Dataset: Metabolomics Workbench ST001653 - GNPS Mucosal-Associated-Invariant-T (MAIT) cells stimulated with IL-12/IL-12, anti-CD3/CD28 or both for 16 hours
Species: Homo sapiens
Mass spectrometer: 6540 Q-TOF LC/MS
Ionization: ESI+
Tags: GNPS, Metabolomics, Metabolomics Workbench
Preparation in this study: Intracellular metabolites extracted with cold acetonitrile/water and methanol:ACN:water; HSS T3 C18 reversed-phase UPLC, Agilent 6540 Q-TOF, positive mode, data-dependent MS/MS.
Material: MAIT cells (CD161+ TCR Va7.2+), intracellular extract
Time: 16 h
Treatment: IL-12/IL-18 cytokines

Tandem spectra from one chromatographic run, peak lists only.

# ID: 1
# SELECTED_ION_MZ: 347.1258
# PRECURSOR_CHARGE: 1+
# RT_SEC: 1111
> (80.9483 : 100)
> (121.0640 : 28)
> (123.0563 : 47)
> (123.0964 : 3)
> (133.1010 : 45)
> (133.1637 : 3)
> (167.0372 : 33)
> (206.1084 : 14)
> (210.8479 : 15)
> (243.1363 : 14)
> (270.0174 : 14)
> (273.1095 : 13)
> (273.7130 : 6)
> (290.8450 : 6)
> (291.2176 : 3)
> (299.1734 : 8)
> (329.1674 : 24)
> (330.2059 : 14)

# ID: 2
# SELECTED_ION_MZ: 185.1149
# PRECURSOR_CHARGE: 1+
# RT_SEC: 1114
> (74.0953 : 37)
> (84.9589 : 72)
> (84.9988 : 4)
> (97.9890 : 5)
> (98.9595 : 19)
> (99.9679 : 18)
> (100.9653 : 33)
> (101.9627 : 22)
> (126.9666 : 12)
> (130.1611 : 100)
> (131.1493 : 16)
> (143.9955 : 41)
> (176.0152 : 8)

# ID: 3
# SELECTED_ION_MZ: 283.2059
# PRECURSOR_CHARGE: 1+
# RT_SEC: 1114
> (90.9760 : 100)
> (91.0103 : 7)
> (99.9812 : 15)
> (139.1225 : 5)
> (147.9990 : 42)
> (215.1766 : 83)
> (228.9115 : 9)
> (251.1815 : 31)

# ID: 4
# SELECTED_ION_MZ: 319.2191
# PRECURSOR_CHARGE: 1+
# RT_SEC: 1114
> (62.9812 : 33)
> (71.0501 : 75)
> (71.0840 : 7)
> (82.0267 : 63)
> (98.9835 : 28)
> (111.1163 : 20)
> (127.0741 : 100)
> (127.1129 : 5)
> (135.0504 : 49)
> (153.0515 : 64)
> (167.0366 : 14)
> (178.9415 : 37)
> (185.1434 : 22)
> (238.1196 : 7)
> (247.1994 : 32)
> (288.1570 : 23)
> (301.1725 : 29)
> (303.2025 : 33)

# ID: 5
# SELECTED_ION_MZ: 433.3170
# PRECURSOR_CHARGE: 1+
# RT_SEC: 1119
> (80.9485 : 39)
> (90.9754 : 24)
> (96.9198 : 34)
> (128.1074 : 9)
> (182.0798 : 25)
> (184.8874 : 18)
> (191.1039 : 11)
> (265.0701 : 12)
> (296.9316 : 11)
> (306.1731 : 11)
> (320.8737 : 15)
> (345.0956 : 24)
> (367.8741 : 8)
> (374.2325 : 7)
> (377.3119 : 28)
> (385.2569 : 16)
> (401.2639 : 9)
> (433.3170 : 100)

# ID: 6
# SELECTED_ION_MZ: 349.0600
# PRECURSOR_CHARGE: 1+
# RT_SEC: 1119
> (97.8926 : 17)
> (136.8707 : 10)
> (153.0871 : 63)
> (153.1099 : 13)
> (181.0811 : 44)
> (181.1094 : 6)
> (239.1591 : 100)
> (239.1954 : 12)
> (245.8763 : 10)
> (251.1313 : 51)
> (265.1396 : 46)
> (298.2528 : 50)
> (298.2891 : 8)
> (310.2872 : 8)
> (319.7490 : 35)
> (319.7823 : 4)
> (332.2270 : 24)

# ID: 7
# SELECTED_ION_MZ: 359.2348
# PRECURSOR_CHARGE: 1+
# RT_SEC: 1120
> (67.0631 : 10)
> (91.0564 : 43)
> (96.9214 : 24)
> (133.0994 : 26)
> (133.1316 : 3)
> (158.1551 : 27)
> (177.0885 : 47)
> (201.1358 : 11)
> (211.0645 : 4)
> (268.9443 : 15)
> (283.2815 : 24)
> (288.8423 : 7)
> (324.3572 : 61)
> (325.8154 : 8)
> (327.1885 : 12)
> (330.2117 : 23)
> (356.8072 : 14)
> (359.2386 : 100)

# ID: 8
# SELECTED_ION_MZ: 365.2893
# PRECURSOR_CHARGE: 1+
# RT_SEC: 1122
> (80.9458 : 45)
> (83.0507 : 21)
> (90.9771 : 39)
> (109.0993 : 36)
> (120.0163 : 20)
> (126.0522 : 78)
> (129.9874 : 20)
> (153.0497 : 29)
> (158.0419 : 38)
> (195.0639 : 24)
> (203.0521 : 19)
> (262.2133 : 21)
> (277.0889 : 19)
> (293.1364 : 24)
> (307.2712 : 100)
> (308.1859 : 27)
> (308.2773 : 30)
> (335.2658 : 51)

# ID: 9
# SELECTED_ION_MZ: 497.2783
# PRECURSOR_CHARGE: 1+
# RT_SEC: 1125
> (89.0591 : 5)
> (120.9869 : 4)
> (158.9621 : 40)
> (226.9517 : 31)
> (275.0836 : 9)
> (282.9080 : 5)
> (287.1180 : 7)
> (293.2103 : 5)
> (328.9429 : 7)
> (333.1898 : 5)
> (342.8702 : 5)
> (371.8222 : 8)
> (399.2067 : 12)
> (423.3227 : 11)
> (441.2119 : 14)
> (442.2214 : 9)
> (461.1190 : 7)
> (497.2788 : 100)

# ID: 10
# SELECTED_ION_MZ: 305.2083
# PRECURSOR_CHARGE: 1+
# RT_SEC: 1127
> (87.0443 : 13)
> (89.0567 : 19)
> (90.9770 : 41)
> (103.0513 : 42)
> (103.0782 : 5)
> (109.0995 : 39)
> (113.0574 : 23)
> (124.0484 : 30)
> (132.0162 : 8)
> (144.9172 : 14)
> (155.0826 : 20)
> (184.1763 : 24)
> (261.1460 : 13)
> (266.0598 : 21)
> (267.0991 : 19)
> (269.0771 : 7)
> (275.1338 : 15)
> (305.2071 : 100)

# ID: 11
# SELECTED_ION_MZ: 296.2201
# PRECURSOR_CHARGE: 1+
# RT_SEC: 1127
> (74.0965 : 19)
> (79.0556 : 45)
> (80.9473 : 9)
> (90.9763 : 59)
> (98.1214 : 7)
> (110.0334 : 12)
> (126.0901 : 10)
> (137.0271 : 27)
> (137.0992 : 34)
> (236.2208 : 8)
> (240.1165 : 16)
> (251.0148 : 30)
> (255.2540 : 10)
> (265.1418 : 21)
> (266.1513 : 16)
> (271.1285 : 38)
> (278.1253 : 30)
> (296.2171 : 100)

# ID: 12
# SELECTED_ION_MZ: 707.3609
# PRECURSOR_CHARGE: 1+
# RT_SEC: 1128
> (391.0477 : 4)
> (395.2043 : 5)
> (403.2447 : 7)
> (421.8801 : 6)
> (437.1489 : 6)
> (443.9213 : 5)
> (453.0279 : 5)
> (468.8218 : 8)
> (485.2159 : 4)
> (497.8675 : 7)
> (567.7379 : 6)
> (571.8799 : 5)
> (583.7695 : 7)
> (609.2634 : 5)
> (617.9795 : 17)
> (618.7651 : 5)
> (641.9749 : 8)
> (707.3622 : 100)

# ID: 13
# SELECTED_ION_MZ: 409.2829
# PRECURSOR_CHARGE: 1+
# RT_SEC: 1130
> (80.9464 : 14)
> (82.9450 : 5)
> (90.9774 : 14)
> (123.0388 : 4)
> (123.9482 : 4)
> (133.0993 : 6)
> (142.0259 : 20)
> (216.9235 : 5)
> (239.1572 : 5)
> (255.0705 : 6)
> (269.2639 : 10)
> (303.1959 : 6)
> (339.2303 : 7)
> (351.2891 : 8)
> (354.2753 : 5)
> (364.1792 : 5)
> (377.2215 : 7)
> (409.2831 : 100)

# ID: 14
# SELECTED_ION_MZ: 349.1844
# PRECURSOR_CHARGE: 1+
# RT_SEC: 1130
> (69.0686 : 1)
> (91.9520 : 2)
> (96.8902 : 1)
> (107.9683 : 2)
> (156.9540 : 6)
> (169.9509 : 2)
> (183.1160 : 6)
> (232.1272 : 7)
> (255.0851 : 8)
> (265.1405 : 4)
> (272.8989 : 8)
> (282.9024 : 9)
> (286.2240 : 4)
> (293.1085 : 4)
> (303.1724 : 4)
> (325.9847 : 3)
> (334.1703 : 5)
> (349.1833 : 100)

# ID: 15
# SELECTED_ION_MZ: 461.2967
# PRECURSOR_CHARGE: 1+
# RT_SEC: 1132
> (80.9480 : 10)
> (126.0538 : 11)
> (200.9525 : 11)
> (262.8651 : 11)
> (283.9409 : 9)
> (290.2452 : 53)
> (309.8476 : 7)
> (333.1995 : 15)
> (335.3014 : 13)
> (336.3063 : 26)
> (348.1794 : 11)
> (375.2441 : 11)
> (393.3086 : 100)
> (394.3123 : 24)
> (395.3134 : 15)
> (396.2103 : 8)
> (399.2463 : 12)
> (430.2246 : 12)

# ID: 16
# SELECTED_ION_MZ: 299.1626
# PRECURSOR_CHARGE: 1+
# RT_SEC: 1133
> (71.0488 : 26)
> (75.0422 : 22)
> (85.1016 : 25)
> (86.0663 : 25)
> (86.1065 : 20)
> (96.9951 : 17)
> (102.0518 : 26)
> (104.0691 : 100)
> (126.9499 : 8)
> (147.1155 : 14)
> (184.8838 : 22)
> (225.1073 : 5)
> (238.1171 : 18)
> (241.0463 : 3)
> (247.1873 : 23)
> (279.1601 : 25)
> (286.9878 : 7)
> (299.1583 : 32)

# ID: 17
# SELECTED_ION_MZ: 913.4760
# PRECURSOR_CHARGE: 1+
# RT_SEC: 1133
> (158.9633 : 4)
> (201.1084 : 11)
> (226.9453 : 6)
> (401.9388 : 5)
> (442.8685 : 4)
> (492.4079 : 4)
> (545.7176 : 4)
> (567.3121 : 4)
> (571.0720 : 5)
> (576.8521 : 4)
> (644.8414 : 5)
> (712.0027 : 4)
> (720.7714 : 4)
> (723.0994 : 6)
> (873.9965 : 9)
> (905.8064 : 8)
> (909.5877 : 4)
> (913.4776 : 100)

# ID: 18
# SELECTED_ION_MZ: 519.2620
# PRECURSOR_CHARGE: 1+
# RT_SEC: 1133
> (67.0546 : 15)
> (81.0296 : 13)
> (125.0199 : 8)
> (158.9609 : 10)
> (189.1246 : 16)
> (227.9534 : 6)
> (248.9940 : 4)
> (249.1766 : 3)
> (256.8987 : 6)
> (332.1830 : 4)
> (334.8452 : 14)
> (349.8553 : 7)
> (379.8713 : 3)
> (385.7890 : 5)
> (444.2457 : 5)
> (456.8139 : 4)
> (513.6830 : 3)
> (519.2601 : 100)

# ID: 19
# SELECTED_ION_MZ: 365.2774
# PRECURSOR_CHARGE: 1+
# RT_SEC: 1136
> (80.9470 : 62)
> (83.0854 : 36)
> (95.0843 : 13)
> (98.9188 : 14)
> (138.0643 : 23)
> (138.1238 : 23)
> (146.9139 : 41)
> (178.8218 : 10)
> (182.1547 : 18)
> (215.0583 : 25)
> (233.0697 : 25)
> (240.2286 : 49)
> (247.1324 : 25)
> (262.2163 : 38)
> (266.9210 : 13)
> (277.0948 : 43)
> (307.2756 : 60)
> (365.2806 : 100)

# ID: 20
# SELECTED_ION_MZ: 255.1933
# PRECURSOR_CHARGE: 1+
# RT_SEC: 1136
> (70.9783 : 26)
> (70.9982 : 5)
> (102.0903 : 100)
> (102.1098 : 14)
> (123.0809 : 40)
> (123.1612 : 9)
> (149.9421 : 63)
> (169.9898 : 79)
> (170.0325 : 4)
> (170.0484 : 4)
> (196.1425 : 8)

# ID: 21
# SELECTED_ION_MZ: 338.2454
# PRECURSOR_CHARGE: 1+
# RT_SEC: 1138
> (74.0679 : 7)
> (80.9487 : 51)
> (90.9747 : 24)
> (96.9654 : 9)
> (167.2166 : 9)
> (184.8882 : 44)
> (184.9326 : 5)
> (257.9132 : 94)
> (257.9883 : 4)
> (275.1598 : 7)
> (288.1682 : 6)
> (291.0748 : 6)
> (295.8785 : 19)
> (296.2946 : 24)
> (307.1507 : 14)
> (330.0112 : 20)
> (338.2486 : 100)

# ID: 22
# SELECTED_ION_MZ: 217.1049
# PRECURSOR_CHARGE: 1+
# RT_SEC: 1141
> (70.0663 : 28)
> (70.0959 : 2)
> (80.9464 : 92)
> (80.9728 : 10)
> (83.0484 : 77)
> (83.0805 : 4)
> (84.9603 : 99)
> (85.0059 : 5)
> (87.1004 : 52)
> (99.0872 : 8)
> (99.9888 : 4)
> (143.0705 : 100)

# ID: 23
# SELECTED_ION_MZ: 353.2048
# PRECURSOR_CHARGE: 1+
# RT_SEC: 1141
> (69.0686 : 7)
> (80.9471 : 51)
> (90.9769 : 100)
> (91.1161 : 14)
> (119.0854 : 37)
> (141.0531 : 74)
> (151.0374 : 52)
> (195.2275 : 12)
> (212.0594 : 43)
> (261.8651 : 17)
> (267.1517 : 48)
> (291.1578 : 20)
> (323.1823 : 97)
> (338.3544 : 70)

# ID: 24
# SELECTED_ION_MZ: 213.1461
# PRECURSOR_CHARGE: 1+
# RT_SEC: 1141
> (82.9449 : 100)
> (82.9846 : 8)
> (84.9587 : 40)
> (85.1175 : 5)
> (91.9547 : 8)
> (105.0708 : 87)
> (107.0794 : 3)
> (137.9654 : 77)
> (140.9149 : 36)
> (147.9755 : 38)
> (147.9922 : 14)
> (157.0975 : 51)
> (213.1461 : 33)

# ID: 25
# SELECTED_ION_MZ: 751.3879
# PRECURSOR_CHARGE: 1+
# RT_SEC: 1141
> (226.9486 : 5)
> (345.2429 : 6)
> (377.1924 : 6)
> (384.1726 : 6)
> (405.1508 : 5)
> (414.8430 : 7)
> (478.8357 : 5)
> (480.8246 : 7)
> (549.8961 : 6)
> (554.7040 : 7)
> (557.9042 : 5)
> (563.0351 : 8)
> (610.5162 : 15)
> (617.1448 : 6)
> (636.6708 : 6)
> (637.8452 : 5)
> (692.8331 : 5)
> (751.3870 : 100)

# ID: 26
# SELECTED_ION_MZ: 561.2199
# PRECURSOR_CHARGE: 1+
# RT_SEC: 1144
> (64.9767 : 2)
> (69.0324 : 2)
> (81.0673 : 3)
> (127.0755 : 39)
> (180.0764 : 3)
> (223.0872 : 2)
> (288.9205 : 6)
> (390.1551 : 4)
> (393.2948 : 2)
> (417.1358 : 3)
> (424.7901 : 2)
> (435.1506 : 5)
> (453.2016 : 2)
> (475.1821 : 6)
> (476.1902 : 4)
> (518.2210 : 2)
> (527.3130 : 2)
> (561.2205 : 100)

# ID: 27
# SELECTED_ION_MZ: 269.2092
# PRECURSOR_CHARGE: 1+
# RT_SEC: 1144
> (69.0319 : 18)
> (82.0745 : 43)
> (104.0712 : 100)
> (104.1262 : 2)
> (123.0401 : 16)
> (123.0788 : 18)
> (126.9117 : 2)
> (167.0830 : 16)
> (203.0641 : 12)
> (269.2107 : 45)

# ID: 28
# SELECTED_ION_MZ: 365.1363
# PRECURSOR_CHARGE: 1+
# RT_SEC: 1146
> (80.9484 : 10)
> (90.9770 : 16)
> (107.9661 : 8)
> (116.0505 : 10)
> (126.0535 : 21)
> (127.0519 : 9)
> (144.1377 : 11)
> (185.2364 : 5)
> (204.0563 : 12)
> (231.0519 : 19)
> (240.2312 : 11)
> (262.2147 : 22)
> (307.2683 : 16)
> (308.2760 : 15)
> (321.1228 : 21)
> (322.3100 : 20)
> (336.1819 : 7)
> (365.1359 : 100)

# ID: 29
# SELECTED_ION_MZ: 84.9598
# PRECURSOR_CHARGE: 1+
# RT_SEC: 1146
> (63.9258 : 100)
> (77.0164 : 18)

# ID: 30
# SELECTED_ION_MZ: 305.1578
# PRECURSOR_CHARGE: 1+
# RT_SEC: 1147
> (68.8819 : 1)
> (90.9772 : 2)
> (91.1097 : 1)
> (159.0751 : 4)
> (200.1977 : 1)
> (207.1306 : 5)
> (207.1685 : 1)
> (225.1684 : 4)
> (273.1458 : 5)
> (273.1758 : 5)
> (273.2068 : 1)
> (275.1649 : 1)
> (303.0792 : 4)
> (305.1572 : 100)

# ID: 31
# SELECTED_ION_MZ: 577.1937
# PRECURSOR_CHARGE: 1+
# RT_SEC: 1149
> (80.9459 : 4)
> (226.9504 : 10)
> (288.9230 : 10)
> (298.3095 : 6)
> (304.0114 : 4)
> (345.2401 : 19)
> (377.3088 : 5)
> (379.1772 : 9)
> (405.2167 : 6)
> (440.8280 : 6)
> (442.8531 : 4)
> (442.8835 : 4)
> (459.3170 : 8)
> (519.2628 : 7)
> (521.2065 : 6)
> (523.6554 : 4)
> (560.2490 : 7)
> (577.1951 : 100)

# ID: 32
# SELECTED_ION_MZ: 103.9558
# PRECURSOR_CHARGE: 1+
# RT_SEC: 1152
> (60.0795 : 100)
> (65.0392 : 15)
> (77.0381 : 38)
> (77.0775 : 2)

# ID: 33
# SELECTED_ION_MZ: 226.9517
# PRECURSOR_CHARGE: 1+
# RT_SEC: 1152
> (81.0700 : 30)
> (81.1088 : 3)
> (85.0858 : 9)
> (90.9759 : 100)
> (96.9346 : 3)
> (121.1023 : 31)
> (132.1674 : 3)
> (184.0988 : 25)

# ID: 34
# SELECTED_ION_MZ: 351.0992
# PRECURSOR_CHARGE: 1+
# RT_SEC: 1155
> (71.0831 : 48)
> (80.9477 : 49)
> (85.1024 : 44)
> (90.9769 : 52)
> (95.0887 : 41)
> (121.1033 : 61)
> (138.0619 : 25)
> (142.0578 : 74)
> (145.1003 : 82)
> (150.0996 : 29)
> (174.8743 : 37)
> (192.9975 : 44)
> (258.1672 : 21)
> (271.1293 : 20)
> (272.1876 : 42)
> (283.1744 : 53)
> (293.1790 : 61)
> (321.2036 : 100)

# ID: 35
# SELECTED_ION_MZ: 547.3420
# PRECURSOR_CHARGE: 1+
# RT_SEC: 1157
> (74.0947 : 5)
> (220.9356 : 8)
> (225.0819 : 3)
> (226.9489 : 3)
> (243.1317 : 3)
> (250.1740 : 6)
> (281.1732 : 44)
> (282.1752 : 3)
> (289.1525 : 13)
> (289.8638 : 3)
> (290.1534 : 8)
> (296.8612 : 8)
> (317.2095 : 10)
> (351.1430 : 3)
> (434.8162 : 4)
> (513.3826 : 5)
> (516.3553 : 6)
> (547.3461 : 100)

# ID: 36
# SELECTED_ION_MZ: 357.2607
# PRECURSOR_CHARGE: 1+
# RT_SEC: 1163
> (80.9479 : 3)
> (85.1019 : 4)
> (88.0210 : 4)
> (88.0744 : 13)
> (90.9767 : 8)
> (91.0554 : 34)
> (115.0357 : 8)
> (166.0166 : 3)
> (223.8693 : 3)
> (254.1963 : 4)
> (268.3003 : 13)
> (270.2780 : 4)
> (282.2765 : 4)
> (299.2721 : 3)
> (323.1854 : 4)
> (339.1533 : 3)
> (340.3553 : 7)
> (357.2603 : 100)

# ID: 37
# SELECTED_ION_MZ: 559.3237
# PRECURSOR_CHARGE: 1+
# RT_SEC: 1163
> (64.9777 : 6)
> (69.0325 : 14)
> (90.9753 : 5)
> (96.9870 : 5)
> (127.0762 : 7)
> (206.1281 : 6)
> (213.1469 : 8)
> (260.1657 : 5)
> (281.1724 : 100)
> (282.1702 : 10)
> (283.1740 : 15)
> (288.9203 : 13)
> (301.1405 : 54)
> (302.1427 : 12)
> (345.2018 : 9)
> (377.2137 : 9)
> (493.0650 : 6)
> (531.6069 : 6)

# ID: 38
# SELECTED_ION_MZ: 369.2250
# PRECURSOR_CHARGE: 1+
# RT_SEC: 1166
> (80.9473 : 12)
> (83.0868 : 7)
> (90.9763 : 5)
> (95.0098 : 6)
> (117.0740 : 12)
> (124.0427 : 4)
> (193.1913 : 5)
> (247.2315 : 8)
> (268.2628 : 29)
> (268.2911 : 10)
> (283.2588 : 5)
> (294.3146 : 7)
> (301.1389 : 26)
> (302.1427 : 11)
> (310.3079 : 45)
> (337.2013 : 6)
> (354.3374 : 5)
> (369.2248 : 100)

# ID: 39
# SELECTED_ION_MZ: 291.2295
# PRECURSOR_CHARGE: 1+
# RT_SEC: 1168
> (95.0851 : 42)
> (95.1073 : 7)
> (98.0485 : 4)
> (136.0378 : 100)
> (151.1110 : 25)
> (160.1321 : 75)
> (161.1300 : 32)
> (162.9891 : 17)
> (192.0962 : 14)
> (217.1604 : 18)
> (250.9519 : 55)
> (250.9810 : 11)

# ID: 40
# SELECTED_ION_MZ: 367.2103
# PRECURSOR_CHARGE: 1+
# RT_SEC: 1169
> (113.0595 : 79)
> (140.1159 : 30)
> (160.9868 : 16)
> (165.0125 : 13)
> (173.0627 : 5)
> (221.0493 : 30)
> (227.2545 : 9)
> (230.8615 : 20)
> (233.0639 : 24)
> (263.2174 : 18)
> (281.2422 : 16)
> (301.1411 : 100)
> (301.9170 : 5)
> (302.1404 : 11)
> (309.2471 : 23)
> (337.1980 : 17)
> (351.3035 : 20)
> (367.2101 : 60)

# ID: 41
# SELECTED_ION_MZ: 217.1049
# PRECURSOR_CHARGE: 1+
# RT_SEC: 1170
> (72.0456 : 13)
> (72.0759 : 1)
> (80.9446 : 10)
> (80.9647 : 1)
> (86.8829 : 6)
> (113.0275 : 30)
> (113.0753 : 2)
> (113.1018 : 1)
> (143.0721 : 12)
> (144.9106 : 32)
> (171.1150 : 8)
> (171.1412 : 1)
> (217.1040 : 100)

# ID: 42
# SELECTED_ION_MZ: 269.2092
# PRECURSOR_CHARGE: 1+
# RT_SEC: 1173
> (69.0683 : 63)
> (69.0851 : 10)
> (69.9208 : 15)
> (71.0861 : 72)
> (97.0716 : 5)
> (103.0221 : 34)
> (188.9091 : 22)
> (188.9425 : 4)
> (196.8658 : 10)
> (209.1866 : 41)
> (211.0940 : 17)
> (254.1768 : 22)
> (269.2109 : 100)

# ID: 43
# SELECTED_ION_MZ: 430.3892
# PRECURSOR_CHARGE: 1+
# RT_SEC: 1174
> (60.0805 : 6)
> (90.9767 : 19)
> (97.0990 : 3)
> (108.9509 : 4)
> (109.9899 : 4)
> (158.9648 : 8)
> (195.1736 : 4)
> (226.9511 : 6)
> (227.9556 : 3)
> (309.2800 : 2)
> (311.2939 : 100)
> (312.2977 : 30)
> (313.2991 : 9)
> (333.2006 : 2)
> (358.1807 : 3)
> (430.3861 : 20)

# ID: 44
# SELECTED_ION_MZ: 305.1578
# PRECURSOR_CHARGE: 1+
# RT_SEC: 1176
> (84.9571 : 1)
> (90.9761 : 3)
> (97.0995 : 4)
> (98.8878 : 3)
> (134.8470 : 4)
> (146.9130 : 4)
> (186.9902 : 4)
> (203.1857 : 3)
> (244.2269 : 5)
> (245.1683 : 1)
> (247.0719 : 2)
> (265.0385 : 12)
> (265.1249 : 1)
> (285.7318 : 1)
> (305.1562 : 100)

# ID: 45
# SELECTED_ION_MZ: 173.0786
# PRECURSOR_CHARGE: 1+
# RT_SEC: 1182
> (61.0144 : 5)
> (117.9761 : 3)
> (123.0123 : 21)
> (128.8710 : 10)
> (143.8813 : 7)
> (146.0561 : 6)
> (146.0829 : 100)
> (146.1187 : 5)
> (146.1481 : 5)
> (155.0836 : 14)

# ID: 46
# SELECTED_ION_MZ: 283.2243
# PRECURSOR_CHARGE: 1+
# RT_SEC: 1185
> (60.0813 : 100)
> (69.9155 : 5)
> (96.0364 : 5)
> (105.1108 : 73)
> (132.0898 : 7)
> (137.0529 : 58)
> (140.0351 : 6)
> (172.9940 : 25)
> (215.8927 : 42)
> (217.8820 : 22)
> (251.1841 : 70)
> (251.2676 : 4)
> (280.8618 : 9)
> (283.2205 : 59)

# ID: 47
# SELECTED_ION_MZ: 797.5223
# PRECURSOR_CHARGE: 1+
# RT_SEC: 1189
> (158.9622 : 1)
> (271.1150 : 1)
> (283.1995 : 3)
> (303.1898 : 2)
> (336.9233 : 1)
> (354.3224 : 3)
> (492.8868 : 2)
> (565.1238 : 2)
> (577.3896 : 2)
> (595.7504 : 2)
> (616.2052 : 1)
> (654.3687 : 2)
> (664.7228 : 2)
> (729.5255 : 3)
> (731.1932 : 2)
> (774.1028 : 2)
> (793.1688 : 1)
> (797.5219 : 100)

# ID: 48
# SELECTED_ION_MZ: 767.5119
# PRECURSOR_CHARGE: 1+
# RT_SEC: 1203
> (184.0731 : 6)
> (294.9405 : 1)
> (327.2496 : 1)
> (351.1875 : 1)
> (430.9098 : 1)
> (463.3753 : 1)
> (498.9042 : 1)
> (563.7035 : 1)
> (564.7982 : 1)
> (638.1331 : 1)
> (739.5572 : 1)
> (767.5115 : 100)

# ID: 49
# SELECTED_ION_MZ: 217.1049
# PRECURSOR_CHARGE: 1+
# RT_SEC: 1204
> (61.0401 : 73)
> (61.0849 : 3)
> (80.9466 : 36)
> (81.0469 : 14)
> (88.0743 : 90)
> (88.1059 : 10)
> (88.1255 : 3)
> (89.9177 : 13)
> (109.0875 : 16)
> (109.1011 : 5)
> (114.0591 : 28)
> (143.0732 : 94)
> (143.1064 : 8)
> (143.1359 : 3)
> (155.0702 : 31)
> (155.1182 : 4)
> (174.0506 : 24)
> (217.1037 : 100)

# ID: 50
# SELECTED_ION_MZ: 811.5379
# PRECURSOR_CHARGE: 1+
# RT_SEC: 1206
> (184.0726 : 3)
> (207.9944 : 2)
> (265.9579 : 1)
> (521.2703 : 1)
> (530.2584 : 1)
> (542.7368 : 1)
> (605.5444 : 1)
> (608.5496 : 1)
> (610.7823 : 1)
> (623.3817 : 1)
> (644.7253 : 1)
> (677.0787 : 1)
> (687.1962 : 1)
> (811.5370 : 100)

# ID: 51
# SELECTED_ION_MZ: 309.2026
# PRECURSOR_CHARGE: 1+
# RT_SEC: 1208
> (71.0835 : 30)
> (85.0634 : 15)
> (90.9764 : 16)
> (93.0665 : 24)
> (103.0674 : 2)
> (111.9466 : 1)
> (142.9387 : 41)
> (143.0345 : 2)
> (160.1333 : 32)
> (201.0651 : 16)
> (266.9286 : 2)
> (293.1693 : 23)
> (294.2782 : 14)
> (297.1005 : 1)
> (309.2043 : 100)

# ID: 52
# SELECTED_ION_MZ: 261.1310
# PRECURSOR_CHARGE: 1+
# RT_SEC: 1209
> (107.0708 : 5)
> (149.0557 : 4)
> (200.2037 : 12)
> (233.0691 : 6)
> (246.1274 : 5)
> (249.9903 : 2)
> (261.1298 : 100)

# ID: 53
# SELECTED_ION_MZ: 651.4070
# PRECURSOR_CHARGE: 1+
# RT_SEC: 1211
> (191.1058 : 1)
> (224.9256 : 1)
> (226.9494 : 2)
> (265.1127 : 1)
> (268.8618 : 2)
> (392.2136 : 2)
> (395.2387 : 1)
> (411.1149 : 1)
> (421.2343 : 1)
> (446.8860 : 3)
> (518.1059 : 1)
> (518.3173 : 1)
> (555.7951 : 2)
> (592.4066 : 1)
> (607.3683 : 1)
> (608.3840 : 2)
> (608.6782 : 1)
> (651.4072 : 100)

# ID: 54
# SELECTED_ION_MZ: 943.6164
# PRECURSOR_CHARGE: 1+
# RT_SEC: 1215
> (143.0658 : 1)
> (158.9648 : 2)
> (226.9499 : 1)
> (265.9657 : 2)
> (327.2263 : 1)
> (492.8855 : 1)
> (606.9897 : 1)
> (682.3793 : 1)
> (737.4927 : 1)
> (741.8609 : 1)
> (763.0376 : 1)
> (807.5658 : 1)
> (810.7136 : 1)
> (943.6160 : 100)

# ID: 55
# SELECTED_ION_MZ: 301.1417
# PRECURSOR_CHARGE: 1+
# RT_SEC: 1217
> (88.0745 : 100)
> (113.0559 : 39)
> (113.0682 : 9)
> (145.0213 : 64)
> (145.0566 : 8)
> (153.0970 : 3)
> (157.1091 : 18)
> (202.1121 : 12)
> (244.7380 : 12)

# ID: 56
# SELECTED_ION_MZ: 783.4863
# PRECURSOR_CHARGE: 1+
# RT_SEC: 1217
> (75.0425 : 4)
> (164.0083 : 1)
> (202.0141 : 1)
> (242.9213 : 3)
> (265.9292 : 2)
> (480.8230 : 1)
> (514.8031 : 1)
> (519.3154 : 2)
> (546.2781 : 2)
> (559.2267 : 1)
> (611.3440 : 2)
> (628.4537 : 1)
> (723.4736 : 4)
> (724.4817 : 1)
> (739.4478 : 2)
> (743.4622 : 1)
> (745.4727 : 1)
> (783.4850 : 100)

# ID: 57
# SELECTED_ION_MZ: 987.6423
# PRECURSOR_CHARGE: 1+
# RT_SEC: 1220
> (128.9158 : 1)
> (158.9663 : 1)
> (210.8553 : 1)
> (402.9873 : 2)
> (444.8352 : 2)
> (482.7132 : 1)
> (531.3556 : 1)
> (637.4440 : 1)
> (650.1183 : 2)
> (668.2520 : 2)
> (715.7953 : 1)
> (783.9171 : 1)
> (824.8353 : 2)
> (834.5847 : 1)
> (852.2173 : 1)
> (921.3336 : 1)
> (942.3845 : 1)
> (987.6426 : 100)

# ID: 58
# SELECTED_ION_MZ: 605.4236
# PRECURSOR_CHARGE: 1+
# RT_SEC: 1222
> (89.0589 : 1)
> (184.8842 : 1)
> (226.9484 : 1)
> (274.9588 : 1)
> (288.9174 : 1)
> (291.1361 : 1)
> (336.9253 : 1)
> (413.7187 : 1)
> (506.3200 : 1)
> (511.7668 : 1)
> (549.8429 : 1)
> (571.3547 : 17)
> (571.8174 : 1)
> (571.8582 : 5)
> (572.3617 : 3)
> (572.8634 : 1)
> (596.0764 : 1)
> (605.4226 : 100)

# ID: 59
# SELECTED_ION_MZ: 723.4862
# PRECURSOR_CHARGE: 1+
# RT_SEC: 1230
> (85.0992 : 2)
> (133.0829 : 1)
> (169.0838 : 3)
> (177.1097 : 1)
> (183.0984 : 1)
> (220.1405 : 1)
> (226.9531 : 1)
> (327.9298 : 1)
> (426.1914 : 2)
> (485.3150 : 2)
> (541.0728 : 1)
> (595.3246 : 1)
> (597.1036 : 1)
> (657.1949 : 1)
> (685.4321 : 2)
> (689.9158 : 3)
> (706.4847 : 1)
> (723.4881 : 100)

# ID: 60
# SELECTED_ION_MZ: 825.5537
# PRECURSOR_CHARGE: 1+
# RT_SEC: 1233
> (60.0803 : 1)
> (184.0714 : 5)
> (228.0143 : 1)
> (267.7768 : 1)
> (357.1825 : 3)
> (467.8735 : 2)
> (485.1735 : 1)
> (507.2715 : 2)
> (582.3206 : 1)
> (583.0638 : 1)
> (622.0901 : 2)
> (685.2077 : 1)
> (688.4286 : 2)
> (760.8215 : 1)
> (780.5594 : 1)
> (813.7003 : 3)
> (821.3712 : 1)
> (825.5533 : 100)

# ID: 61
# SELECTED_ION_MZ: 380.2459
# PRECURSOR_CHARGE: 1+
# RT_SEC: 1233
> (71.0840 : 63)
> (80.9479 : 26)
> (90.9761 : 100)
> (96.0194 : 52)
> (123.0395 : 35)
> (146.9080 : 62)
> (149.0206 : 21)
> (158.9643 : 19)
> (181.1308 : 19)
> (187.0242 : 67)
> (219.0238 : 11)
> (236.9938 : 21)
> (239.0877 : 52)
> (250.1915 : 92)
> (265.1366 : 27)
> (298.8293 : 14)
> (352.1498 : 13)
> (380.2502 : 71)

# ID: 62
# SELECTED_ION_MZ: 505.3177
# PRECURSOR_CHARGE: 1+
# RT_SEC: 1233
> (87.0423 : 4)
> (89.0591 : 4)
> (108.0570 : 4)
> (111.0547 : 3)
> (121.0638 : 2)
> (144.0766 : 5)
> (190.9731 : 2)
> (211.0918 : 2)
> (214.1443 : 3)
> (375.1918 : 4)
> (376.1977 : 2)
> (391.2480 : 3)
> (425.8266 : 4)
> (427.2759 : 3)
> (445.0849 : 2)
> (449.2468 : 4)
> (473.3298 : 2)
> (505.3163 : 100)

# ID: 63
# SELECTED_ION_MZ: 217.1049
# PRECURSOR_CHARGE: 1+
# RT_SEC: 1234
> (80.9482 : 33)
> (84.9588 : 33)
> (84.9988 : 2)
> (88.9522 : 19)
> (88.9964 : 1)
> (144.0784 : 29)
> (144.1183 : 2)
> (178.8031 : 4)
> (205.2539 : 4)
> (217.1019 : 100)

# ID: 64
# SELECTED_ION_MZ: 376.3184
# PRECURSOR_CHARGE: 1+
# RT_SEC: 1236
> (202.1033 : 8)
> (202.1411 : 1)
> (213.0090 : 1)
> (222.0748 : 3)
> (222.1055 : 1)
> (223.9790 : 6)
> (224.0029 : 2)
> (232.0787 : 18)
> (246.1595 : 7)
> (250.0837 : 13)
> (279.8584 : 1)
> (303.1589 : 8)
> (309.1968 : 9)
> (321.1673 : 5)
> (344.2245 : 5)
> (348.1724 : 4)
> (349.2331 : 3)
> (376.3183 : 100)

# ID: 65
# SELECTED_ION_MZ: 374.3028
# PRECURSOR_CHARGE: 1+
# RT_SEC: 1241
> (69.0703 : 8)
> (90.9764 : 4)
> (91.0694 : 2)
> (91.0794 : 1)
> (151.0937 : 5)
> (158.9612 : 8)
> (207.9855 : 2)
> (247.8597 : 6)
> (247.8929 : 1)
> (270.2662 : 5)
> (308.1223 : 4)
> (309.2044 : 3)
> (343.2263 : 5)
> (345.2437 : 6)
> (356.7919 : 6)
> (374.3036 : 100)

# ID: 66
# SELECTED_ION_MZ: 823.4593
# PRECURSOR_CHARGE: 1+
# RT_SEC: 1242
> (111.1184 : 3)
> (269.2048 : 7)
> (468.7912 : 2)
> (473.1999 : 4)
> (584.0907 : 3)
> (589.3384 : 2)
> (593.2704 : 6)
> (603.1271 : 3)
> (617.7434 : 3)
> (622.8256 : 4)
> (651.4329 : 2)
> (745.5784 : 2)
> (749.4423 : 5)
> (755.5363 : 6)
> (756.5441 : 3)
> (791.3188 : 2)
> (815.4839 : 4)
> (823.4597 : 100)

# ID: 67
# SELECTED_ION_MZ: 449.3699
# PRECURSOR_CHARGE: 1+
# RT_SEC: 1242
> (90.9772 : 72)
> (95.0837 : 19)
> (107.0074 : 18)
> (108.9466 : 19)
> (126.0506 : 37)
> (158.9637 : 20)
> (176.9214 : 35)
> (215.9621 : 14)
> (233.0872 : 19)
> (248.1210 : 14)
> (271.8012 : 13)
> (347.3100 : 17)
> (360.3217 : 58)
> (361.3250 : 30)
> (376.3185 : 15)
> (390.2582 : 18)
> (391.3648 : 38)
> (449.3708 : 100)

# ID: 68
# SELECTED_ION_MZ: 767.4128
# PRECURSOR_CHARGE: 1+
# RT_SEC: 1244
> (61.0264 : 10)
> (117.0880 : 5)
> (184.0724 : 12)
> (226.9528 : 5)
> (234.8862 : 6)
> (268.1656 : 5)
> (295.1319 : 4)
> (347.1432 : 4)
> (354.8851 : 5)
> (430.9121 : 4)
> (553.3256 : 7)
> (564.8800 : 5)
> (600.3737 : 6)
> (626.5210 : 6)
> (693.5622 : 5)
> (702.0861 : 5)
> (705.1736 : 7)
> (767.4123 : 100)

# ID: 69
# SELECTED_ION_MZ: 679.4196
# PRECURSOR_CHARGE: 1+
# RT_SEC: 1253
> (74.0960 : 3)
> (83.0844 : 5)
> (133.0838 : 4)
> (158.9645 : 5)
> (199.0941 : 8)
> (213.1627 : 4)
> (258.1827 : 6)
> (315.2276 : 3)
> (363.2148 : 3)
> (377.2260 : 3)
> (409.1523 : 8)
> (410.0070 : 3)
> (447.3362 : 3)
> (500.1086 : 2)
> (545.1632 : 8)
> (613.2598 : 3)
> (613.7548 : 3)
> (679.4193 : 100)

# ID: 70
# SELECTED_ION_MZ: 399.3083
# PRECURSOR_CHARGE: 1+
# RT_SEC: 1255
> (64.9758 : 3)
> (71.0841 : 3)
> (89.0584 : 6)
> (91.0524 : 4)
> (95.0875 : 6)
> (109.0630 : 5)
> (111.0409 : 3)
> (133.0851 : 8)
> (176.9243 : 3)
> (197.9731 : 5)
> (201.0741 : 5)
> (243.9385 : 3)
> (269.2331 : 3)
> (283.2635 : 4)
> (311.2902 : 5)
> (333.1840 : 5)
> (384.1646 : 3)
> (399.3071 : 100)

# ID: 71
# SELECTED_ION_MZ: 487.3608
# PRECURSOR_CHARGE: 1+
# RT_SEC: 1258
> (80.9464 : 3)
> (89.0595 : 8)
> (90.9760 : 3)
> (133.0847 : 11)
> (166.0865 : 2)
> (177.0913 : 2)
> (205.1217 : 4)
> (216.9226 : 3)
> (238.8997 : 2)
> (304.1824 : 4)
> (324.2856 : 2)
> (375.1994 : 3)
> (429.3130 : 2)
> (435.2067 : 3)
> (453.3259 : 2)
> (457.3233 : 3)
> (473.3929 : 2)
> (487.3600 : 100)

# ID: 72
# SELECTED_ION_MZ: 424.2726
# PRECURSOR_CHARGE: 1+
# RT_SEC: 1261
> (89.0579 : 9)
> (90.9759 : 47)
> (95.0846 : 15)
> (101.0574 : 4)
> (107.0843 : 15)
> (111.0432 : 11)
> (220.9335 : 32)
> (288.9186 : 17)
> (323.2188 : 5)
> (357.1653 : 7)
> (357.2418 : 6)
> (365.2667 : 10)
> (370.3264 : 5)
> (394.8738 : 5)
> (395.2901 : 12)
> (407.3332 : 7)
> (422.1107 : 5)
> (424.2742 : 100)

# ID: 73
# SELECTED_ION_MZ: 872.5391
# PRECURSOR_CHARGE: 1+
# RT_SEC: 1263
> (86.0967 : 2)
> (146.9825 : 2)
> (240.1231 : 2)
> (621.4839 : 5)
> (745.4780 : 7)
> (804.5499 : 100)
> (804.6974 : 3)
> (805.5533 : 63)
> (806.0276 : 2)
> (806.5551 : 15)
> (807.5517 : 4)
> (872.5416 : 17)

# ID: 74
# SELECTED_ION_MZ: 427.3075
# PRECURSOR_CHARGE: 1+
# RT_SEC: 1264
> (81.0716 : 7)
> (86.0701 : 19)
> (90.9745 : 5)
> (127.0745 : 6)
> (184.8864 : 8)
> (211.0350 : 3)
> (222.9065 : 15)
> (229.1918 : 10)
> (291.1906 : 9)
> (301.1382 : 6)
> (310.2666 : 4)
> (312.3022 : 9)
> (325.1281 : 5)
> (328.1747 : 4)
> (339.3283 : 4)
> (395.2893 : 24)
> (409.3465 : 5)
> (427.3045 : 100)
